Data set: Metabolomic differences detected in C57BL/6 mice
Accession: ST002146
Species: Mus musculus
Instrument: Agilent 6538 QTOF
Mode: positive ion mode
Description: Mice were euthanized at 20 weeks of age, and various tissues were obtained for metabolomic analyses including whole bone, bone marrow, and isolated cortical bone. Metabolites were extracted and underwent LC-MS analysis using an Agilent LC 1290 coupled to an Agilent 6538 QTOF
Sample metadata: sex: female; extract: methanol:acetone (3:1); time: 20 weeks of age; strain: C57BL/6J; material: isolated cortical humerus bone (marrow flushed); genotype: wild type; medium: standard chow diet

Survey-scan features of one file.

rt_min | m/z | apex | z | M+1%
6.68 | 731.601 | 5.1e5 | 1 | 43
6.68 | 753.577 | 9.2e4 | 1 | 46
6.68 | 344.158 | 6.2e4 | 1 | 16
6.68 | 357.294 | 3.8e4 | 1 | 14
6.68 | 729.579 | 2.9e4 | - | -
6.68 | 717.577 | 2.7e4 | 1 | 44
6.68 | 357.800 | 1.8e4 | 2 | 30
6.68 | 394.261 | 1.5e4 | 2 | 46
6.68 | 393.261 | 1.2e4 | 2 | 41
6.68 | 453.838 | 1.2e4 | 2 | 65
6.70 | 703.569 | 2.1e6 | 1 | 42
6.70 | 725.546 | 3.5e5 | 1 | 42
6.70 | 343.281 | 1.2e5 | 2 | 43
6.70 | 184.070 | 1.0e5 | 1 | 7
6.70 | 366.137 | 9.4e4 | 1 | 19
6.70 | 380.246 | 5.5e4 | 2 | 40
6.70 | 264.262 | 4.7e4 | - | -
6.70 | 701.551 | 4.1e4 | 1 | 48
6.70 | 379.243 | 3.5e4 | 2 | 48
6.70 | 400.758 | 2.2e4 | 2 | 42
6.70 | 502.494 | 1.7e4 | 1 | 38
6.70 | 300.169 | 1.7e4 | - | -
6.70 | 742.525 | 1.6e4 | - | -
6.70 | 399.756 | 1.4e4 | - | -
6.70 | 279.072 | 1.2e4 | - | -
6.72 | 689.554 | 3.5e4 | 1 | 40
6.72 | 370.241 | 3.4e4 | 2 | 54
6.72 | 371.239 | 2.3e4 | 2 | 40
6.72 | 381.243 | 2.2e4 | 2 | 41
6.72 | 358.136 | 2.2e4 | - | -
6.72 | 582.319 | 2.0e4 | 2 | 54
6.72 | 731.027 | 1.6e4 | - | -
6.72 | 732.033 | 1.5e4 | 1 | 61
6.72 | 783.503 | 1.3e4 | - | -
6.72 | 363.268 | 1.2e4 | 2 | 58
6.72 | 383.787 | 1.1e4 | - | -
6.75 | 380.117 | 4.4e4 | 1 | 18
6.75 | 608.386 | 1.3e4 | - | -
6.77 | 719.563 | 7.7e4 | 1 | 33
6.79 | 308.102 | 1.7e4 | 1 | 17
6.81 | 580.357 | 2.0e4 | 1 | 33
6.86 | 100.956 | 3.7e4 | - | -
6.88 | 124.963 | 2.3e4 | - | -
6.88 | 480.338 | 1.6e4 | - | -
6.93 | 568.330 | 3.8e5 | 1 | 33
6.93 | 590.311 | 1.2e5 | 1 | 36
6.93 | 570.346 | 4.1e4 | 1 | 23
6.93 | 604.326 | 2.5e4 | 2 | 44
6.95 | 524.361 | 5.7e5 | 1 | 28
6.95 | 546.344 | 1.9e5 | 1 | 30
6.95 | 544.330 | 1.1e5 | 1 | 33
6.95 | 566.317 | 2.5e4 | 1 | 32
6.95 | 562.318 | 2.4e4 | 1 | 27
6.95 | 240.095 | 1.3e4 | - | -
6.97 | 522.348 | 1.2e5 | 1 | 28
7.00 | 542.311 | 3.3e4 | 1 | 33
7.00 | 510.352 | 1.6e4 | 1 | 39
7.02 | 496.331 | 1.0e6 | 1 | 25
7.02 | 518.318 | 3.0e5 | 1 | 27
7.02 | 520.331 | 1.2e5 | 1 | 30
7.02 | 104.104 | 7.9e4 | 1 | 6
7.02 | 534.291 | 3.4e4 | 1 | 33
7.02 | 312.021 | 3.2e4 | - | -
7.02 | 1013.641 | 2.4e4 | 1 | 51
7.02 | 314.027 | 1.8e4 | - | -
7.02 | 991.660 | 1.3e4 | 1 | 56
7.02 | 239.234 | 1.1e4 | 1 | 25
7.04 | 267.642 | 3.1e4 | 2 | 28
7.06 | 494.319 | 1.9e4 | - | -
7.09 | 510.383 | 1.7e4 | - | -
7.11 | 468.303 | 1.1e4 | 1 | 26
7.13 | 626.342 | 1.8e4 | 2 | 53
7.15 | 482.353 | 5.7e4 | - | -
7.15 | 100.953 | 3.9e4 | - | -
7.15 | 504.336 | 1.5e4 | - | -
7.15 | 133.924 | 1.2e4 | - | -
7.15 | 126.961 | 1.2e4 | - | -
7.18 | 220.100 | 2.0e4 | 1 | 11
7.27 | 131.927 | 2.1e4 | - | -
7.27 | 175.118 | 1.1e4 | - | -
7.34 | 648.352 | 1.3e4 | 2 | 69
7.68 | 156.074 | 1.2e4 | - | -
7.74 | 214.915 | 1.5e4 | 1 | 6
7.77 | 110.067 | 5.8e4 | 1 | 10
7.77 | 109.073 | 2.0e4 | - | -
7.84 | 241.125 | 1.8e4 | - | -
7.88 | 188.914 | 1.8e4 | - | -
7.90 | 483.927 | 1.1e4 | 3 | 76
8.09 | 138.101 | 2.7e4 | 1 | 13
8.09 | 498.604 | 1.1e4 | 3 | 73
8.24 | 513.279 | 1.1e4 | 3 | 82
8.40 | 109.940 | 6.9e4 | - | -
8.43 | 122.961 | 7.5e4 | 1 | 7
8.43 | 527.951 | 1.3e4 | 3 | 77
8.61 | 542.627 | 1.2e4 | 3 | 96
8.68 | 136.927 | 3.6e4 | - | -
9.22 | 280.090 | 2.0e4 | 1 | 11
9.24 | 104.104 | 1.2e5 | 1 | 6
9.24 | 258.107 | 3.5e4 | 1 | 12
9.24 | 118.919 | 3.5e4 | - | -
